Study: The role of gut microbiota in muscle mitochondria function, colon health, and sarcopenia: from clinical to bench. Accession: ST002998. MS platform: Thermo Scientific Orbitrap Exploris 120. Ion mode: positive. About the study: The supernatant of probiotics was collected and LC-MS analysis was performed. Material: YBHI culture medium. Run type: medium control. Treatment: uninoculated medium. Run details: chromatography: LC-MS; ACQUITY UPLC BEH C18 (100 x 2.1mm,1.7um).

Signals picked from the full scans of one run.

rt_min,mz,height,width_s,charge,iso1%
4.89,576.8,2.5e5,5,-,-
4.91,491.8,2.4e6,9,1,22
4.91,492.3,1.4e6,7,-,-
4.91,497.3,3.8e5,7,-,-
4.91,212.2,3.1e5,5,-,-
4.91,422.3,2.9e5,2,-,-
4.91,200.2,2.2e5,6,-,-
4.92,370.2,4.5e5,3,-,-
4.93,497.9,1.2e6,4,-,-
4.93,477.8,9.7e5,5,1,13
4.93,369.7,9.4e5,3,-,-
4.93,497.6,8.9e5,3,-,-
4.93,498.3,3.8e5,3,-,-
4.93,745.9,3.2e5,3,-,-
4.93,555.8,3.2e5,9,-,-
4.94,222.7,1.2e6,7,-,-
4.94,285.7,6.2e5,4,-,-
4.94,165.6,4.9e5,4,-,-
4.95,416.3,1.7e6,9,1,28
4.95,321.2,7.4e5,3,-,-
4.95,74.1,5.1e5,11,-,-
4.95,478.3,3.7e5,5,-,-
4.95,302.2,3.6e5,5,-,-
4.95,289.7,3.5e5,5,-,-
4.96,388.3,1.0e6,7,1,20
4.96,332.2,4.2e5,4,-,-
4.97,208.7,1.3e6,11,-,-
4.97,278.7,7.7e5,4,-,-
4.97,327.2,3.8e5,5,-,-
4.97,228.6,2.6e5,4,-,-
4.98,251.2,2.9e6,5,-,-
4.98,260.2,8.1e5,8,-,-
4.98,251.7,5.9e5,5,-,-
4.98,185.1,5.0e5,9,-,-
4.98,351.7,3.3e5,3,-,-
4.98,392.7,3.3e5,4,-,-
4.98,345.2,2.8e5,5,-,-
4.98,457.3,2.6e5,4,-,-
4.99,161.1,2.9e6,5,-,-
4.99,243.1,2.2e6,3,-,-
4.99,214.6,9.1e5,3,-,-
4.99,485.3,5.6e5,4,-,-
4.99,243.6,5.3e5,3,-,-
4.99,331.2,3.2e5,5,-,-
4.99,537.2,2.9e5,5,-,-
5.01,386.2,1.3e6,3,1,22
5.01,257.2,1.1e6,8,-,-
5.01,256.2,8.2e5,4,-,-
5.01,473.3,7.8e5,4,1,21
5.01,511.3,6.6e5,3,1,27
5.01,272.2,4.8e5,7,-,-
5.01,428.3,4.8e5,3,-,-
5.01,282.7,2.8e5,7,-,-
5.01,144.1,2.5e5,5,-,-
5.02,414.2,2.1e6,3,1,17
5.02,207.6,1.9e6,4,-,-
5.02,270.7,1.0e6,4,-,-
5.02,208.1,3.1e5,3,-,-
5.02,209.1,2.9e5,11,-,-
5.02,304.7,2.5e5,6,-,-
5.02,370.7,2.4e5,5,-,-
5.03,341.2,8.4e5,6,1,21
5.03,301.7,6.7e5,4,-,-
5.03,333.2,3.7e5,4,1,29
5.03,199.6,3.0e5,5,-,-
5.03,273.7,2.5e5,4,-,-
5.03,302.2,2.5e5,4,-,-
5.04,215.6,1.5e6,5,-,-
5.04,221.6,1.5e6,4,-,-
5.04,236.1,7.8e5,7,-,-
5.04,187.1,7.7e5,5,-,-
5.04,233.6,5.1e5,5,-,-
5.04,459.7,4.6e5,3,-,-
5.04,298.7,3.0e5,5,-,-
5.04,523.2,2.7e5,3,-,-
5.04,445.3,2.3e5,8,-,-
5.05,402.3,9.8e5,6,1,22
5.05,72.1,7.6e5,43,-,-
5.05,194.1,5.6e5,31,-,-
5.05,285.2,4.5e5,20,-,-
5.05,271.7,3.9e5,5,-,-
5.05,216.1,2.8e5,5,-,-
5.05,228.2,2.8e5,7,-,-
5.05,382.7,2.3e5,3,1,39
5.06,369.7,6.0e5,5,-,-
5.06,128.1,5.6e5,26,-,-
5.06,265.1,2.3e5,4,-,-
5.07,250.1,7.6e5,5,-,-
5.07,193.6,4.6e5,5,-,-
5.07,279.7,3.1e5,6,-,-
5.07,264.6,3.0e5,4,-,-
5.07,257.7,2.5e5,8,-,-
5.08,179.1,3.5e6,4,-,-
5.08,337.2,2.0e6,23,1,14
5.08,201.6,1.2e6,7,-,-
5.08,343.7,7.7e5,3,-,-
5.08,179.6,5.3e5,5,-,-
5.08,344.2,3.4e5,3,-,-
5.08,277.7,3.2e5,3,-,-
5.08,237.2,3.1e5,11,-,-
5.08,437.3,2.6e5,4,-,-
5.08,104.1,2.6e5,28,-,-
5.08,265.7,2.6e5,9,-,-
5.08,461.8,2.4e5,5,-,-
5.08,193.1,2.4e5,6,-,-
5.08,307.2,2.3e5,4,-,-
5.10,222.1,7.6e5,4,-,-
5.10,413.2,3.3e5,5,-,-
5.10,461.3,3.0e5,5,-,-
5.10,443.3,2.3e5,5,-,-
5.11,244.1,4.4e5,5,-,-
5.11,200.6,3.4e5,5,-,-
5.12,278.7,4.9e5,5,-,-
5.12,102.1,4.0e5,35,-,-
5.12,314.2,2.8e5,4,-,-
5.13,369.2,3.0e6,5,1,19
5.13,343.2,4.8e5,7,-,-
5.13,229.1,3.5e5,5,-,-
5.13,465.3,3.0e5,4,-,-
5.13,125.1,2.5e5,29,-,-
5.14,222.6,1.4e6,9,-,-
5.14,249.2,7.0e5,4,-,-
5.14,444.2,4.0e5,7,-,-
5.14,223.1,3.8e5,7,-,-
5.15,188.2,1.7e6,25,-,-
5.15,243.1,3.4e5,5,-,-
5.15,301.2,3.4e5,4,-,-
5.15,362.7,3.2e5,4,-,-
5.16,302.2,2.3e6,5,1,16
5.16,313.2,1.8e6,5,-,-
5.16,329.2,6.9e5,6,-,-
5.16,286.2,5.4e5,5,-,-
5.16,202.6,4.3e5,6,-,-
5.16,254.2,3.6e5,5,-,-
5.16,144.6,3.4e5,5,-,-
5.16,216.6,3.2e5,6,-,-
5.16,262.1,2.5e5,22,-,-
5.17,313.7,6.0e5,5,-,-
5.17,157.6,3.0e5,6,-,-
5.17,214.6,2.8e5,7,-,-
5.20,294.2,1.3e6,23,1,14
5.20,235.1,1.2e6,12,-,-
5.20,233.1,1.0e6,19,-,-
5.20,271.7,5.4e5,5,-,-
5.20,74.1,5.4e5,34,-,-
5.20,280.1,5.0e5,24,-,-
5.20,146.1,3.5e5,47,-,-
5.21,214.0,7.6e5,14,-,-
5.21,276.1,5.2e5,24,1,19
5.21,318.1,5.2e5,23,1,15
5.21,234.1,3.4e5,15,-,-
5.21,177.1,3.3e5,15,-,-
5.23,156.1,1.3e6,33,-,-
5.23,328.1,4.8e5,20,-,-
5.23,150.1,2.3e5,35,-,-
5.41,188.2,1.1e6,6,-,-
5.60,647.5,3.9e5,7,1,45
5.63,188.2,3.9e5,4,-,-
